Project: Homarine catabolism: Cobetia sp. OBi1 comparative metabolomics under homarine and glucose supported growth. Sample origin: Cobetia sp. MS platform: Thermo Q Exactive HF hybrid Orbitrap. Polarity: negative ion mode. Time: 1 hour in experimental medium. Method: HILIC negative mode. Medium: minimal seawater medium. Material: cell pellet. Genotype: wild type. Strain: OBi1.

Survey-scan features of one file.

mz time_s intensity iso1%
101.023 737 1.4e6 -
109.040 739 8.1e5 -
61.987 741 2.0e6 -
353.149 742 3.5e6 -
352.146 743 4.1e5 -
96.976 746 5.9e5 -
61.987 754 1.6e6 -
165.019 759 1.4e6 9
121.028 759 3.2e5 -
115.003 762 8.8e5 5
133.013 763 7.9e6 4
61.987 763 1.7e6 -
109.040 766 8.2e5 -
259.023 766 6.6e5 7
96.976 773 4.9e5 -
482.102 774 4.3e5 20
61.987 776 1.9e6 -
146.045 776 1.5e6 5
267.072 776 1.2e6 -
96.959 776 4.0e5 -
80.916 776 3.1e5 -
289.033 778 4.7e5 9
565.048 788 3.3e5 20
96.976 789 4.4e5 -
96.959 793 3.6e5 -
132.029 794 4.5e5 4
175.035 795 6.3e5 6
96.976 807 4.4e5 -
171.991 808 2.1e6 -
61.987 808 1.7e6 -
259.023 808 1.1e6 8
96.959 808 4.2e5 -
275.089 809 4.5e6 11
137.040 809 3.8e5 -
297.071 810 3.1e5 13
61.987 811 1.7e6 -
95.979 815 6.3e5 -
189.088 818 9.7e5 10
116.927 825 6.0e5 -
205.035 825 4.8e5 -
88.987 829 1.6e6 -
283.264 830 3.1e5 -
140.976 831 3.4e6 -
62.996 832 8.9e6 2
95.983 832 1.4e6 -
96.712 832 9.2e5 -
61.000 832 7.9e5 -
254.894 832 3.7e5 -
61.995 833 1.1e7 -
407.889 833 3.5e5 -
95.951 833 3.4e5 -
194.927 834 1.5e8 0
97.958 834 8.0e6 -
195.926 834 2.4e6 -
79.956 834 2.2e6 -
97.963 834 1.6e6 -
505.856 834 5.6e5 -
294.891 834 5.0e5 -
96.959 835 9.8e8 0
292.895 835 3.5e6 -
176.916 835 1.9e6 -
214.081 835 3.5e5 -
314.865 835 3.3e5 -
61.987 836 2.5e6 -
97.207 836 8.9e5 -
448.916 836 3.5e5 -
100.959 836 3.5e5 -
61.996 837 1.1e6 -
84.008 837 6.4e5 -
390.863 837 6.1e5 -
123.901 837 3.4e5 -
61.115 837 3.3e5 -
96.908 837 3.3e5 -
620.850 837 3.2e5 -
216.909 838 1.8e6 -
314.877 838 5.7e5 -
97.047 838 3.4e5 -
174.937 839 8.4e5 -
61.001 839 5.8e5 -
114.935 839 3.5e5 -
227.058 840 3.3e5 -
128.034 841 1.2e6 -
91.021 841 3.8e5 -
61.987 843 2.3e6 -
118.941 845 8.8e5 -
65.013 845 4.9e5 -
98.966 850 4.0e5 -
107.035 854 1.1e6 -
116.927 854 7.4e5 -
132.056 854 6.4e5 -
344.029 856 4.1e5 -
246.062 858 5.3e5 -
270.926 858 3.2e5 -
191.019 859 7.7e6 7
111.008 860 5.2e5 -
254.991 869 4.8e5 8
194.905 871 9.9e5 -
116.927 872 2.2e6 -
61.987 884 1.4e6 -
98.966 893 3.2e5 -
92.024 909 4.4e5 4
61.987 910 1.4e6 -
134.894 911 4.3e5 -
61.987 914 1.5e6 -
61.987 924 1.4e6 -
132.056 928 5.2e5 -
61.987 933 1.4e6 -
96.976 934 3.1e5 -
134.894 941 5.4e5 -
202.119 944 5.0e5 -
80.964 945 1.3e6 -
118.941 945 3.9e5 -
96.959 946 2.7e7 -
134.894 946 7.0e6 -
96.969 946 5.1e6 -
61.987 946 2.2e6 -
98.966 946 1.7e6 -
146.045 946 1.3e6 -
98.955 946 1.2e6 -
128.034 946 5.6e5 -
80.916 946 4.2e5 -
78.918 946 4.0e5 -
141.066 946 3.1e5 -
92.024 948 5.3e5 -
131.035 948 3.3e5 -
95.979 953 4.6e5 -
61.987 959 1.6e6 -
120.056 969 3.3e5 -
122.035 970 3.2e5 -
122.035 977 3.1e5 -
112.936 990 4.8e5 -
134.894 990 4.5e5 -
98.966 990 3.4e5 -
61.987 991 1.6e6 -
132.056 994 7.5e5 -
122.035 994 3.4e5 -
61.987 996 1.5e6 -
95.979 1006 4.3e5 -
61.987 1009 1.3e6 -
122.035 1025 3.2e5 -
120.056 1025 3.1e5 7
61.987 1030 1.3e6 -
116.927 1031 6.5e5 -
61.987 1037 1.3e6 -
61.987 1045 1.3e6 -
92.024 1050 5.2e5 -
136.051 1050 4.0e5 -
61.987 1055 1.3e6 -
120.056 1060 3.6e5 -
105.045 1060 3.2e5 -
122.035 1061 3.2e5 -
61.987 1062 1.4e6 -
122.035 1082 3.1e5 -
135.944 1084 8.4e5 -
137.940 1088 3.3e5 -
96.959 1091 5.8e6 -
134.894 1091 1.8e6 -
116.927 1091 9.3e5 -
146.045 1091 3.9e5 -
116.927 1094 5.9e5 -
122.035 1094 3.5e5 -
61.987 1101 1.4e6 -
122.035 1106 3.9e5 -
132.056 1110 9.8e5 -
92.024 1110 7.4e5 -
105.045 1110 4.5e5 -
61.987 1114 1.3e6 -
61.987 1121 1.4e6 -
122.035 1121 6.2e5 6
120.056 1121 5.2e5 -
82.029 1121 5.1e5 -
66.008 1121 3.8e5 -
86.024 1121 3.6e5 -
118.040 1121 3.6e5 8
121.051 1121 3.5e5 -
82.040 1121 3.4e5 -
61.987 1131 1.2e6 -
116.927 1132 7.2e5 -
183.112 1137 7.3e5 -
122.035 1138 4.3e5 -
61.987 1152 1.2e6 -
61.987 1159 1.3e6 -
122.035 1160 4.9e5 -
99.019 1161 3.3e5 -
120.056 1168 4.4e5 -
105.045 1170 3.8e5 -
97.040 1170 3.6e5 -
135.944 1175 4.1e5 -
65.013 1182 7.5e5 4
122.035 1183 5.5e5 -
105.045 1183 3.9e5 -
99.019 1183 3.4e5 -
61.987 1186 1.5e6 -
96.959 1186 1.3e6 -
122.035 1197 5.1e5 -
95.024 1197 4.2e5 -
65.013 1204 8.5e5 -
136.051 1204 6.2e5 -
122.035 1204 5.2e5 6
120.056 1204 4.3e5 -
66.009 1204 3.6e5 -
124.051 1204 3.1e5 -
132.056 1205 9.7e5 -
122.035 1216 3.5e5 -
61.987 1231 1.3e6 -
92.024 1232 7.2e5 -
95.024 1232 4.1e5 -
130.040 1232 3.4e5 -
122.035 1233 5.7e5 6
134.035 1233 5.5e5 -
97.040 1233 4.0e5 -
121.051 1233 3.6e5 -
81.045 1233 3.6e5 -
116.927 1236 4.9e5 -
107.024 1237 3.9e5 6
98.024 1238 3.4e5 -
118.040 1238 3.2e5 -
118.040 1241 3.1e5 9
122.035 1243 4.7e5 -
61.000 1252 3.3e5 -
122.035 1263 5.0e5 -
122.035 1274 4.1e5 -
61.987 1280 1.3e6 -
122.035 1281 5.6e5 -
118.040 1281 3.3e5 -
61.001 1282 3.1e5 -
61.001 1286 3.4e5 -
123.055 1287 3.3e5 8
122.035 1294 5.9e5 -
95.024 1294 4.3e5 5
131.035 1294 4.3e5 -
92.024 1295 7.4e5 -
81.045 1295 3.5e5 7
97.040 1296 3.4e5 -
61.987 1297 1.2e6 -
91.029 1299 1.1e6 -
82.029 1299 5.3e5 7
97.040 1299 3.9e5 8
110.035 1299 3.7e5 -
82.040 1299 3.1e5 -
106.040 1300 6.4e6 -
83.024 1300 2.7e6 -
109.040 1300 2.2e6 -
68.013 1300 8.8e5 -
134.035 1300 4.6e5 -
107.024 1300 4.2e5 -
124.051 1300 3.3e5 -
61.987 1304 1.2e6 -
95.024 1311 4.1e5 -
116.927 1317 5.4e5 -
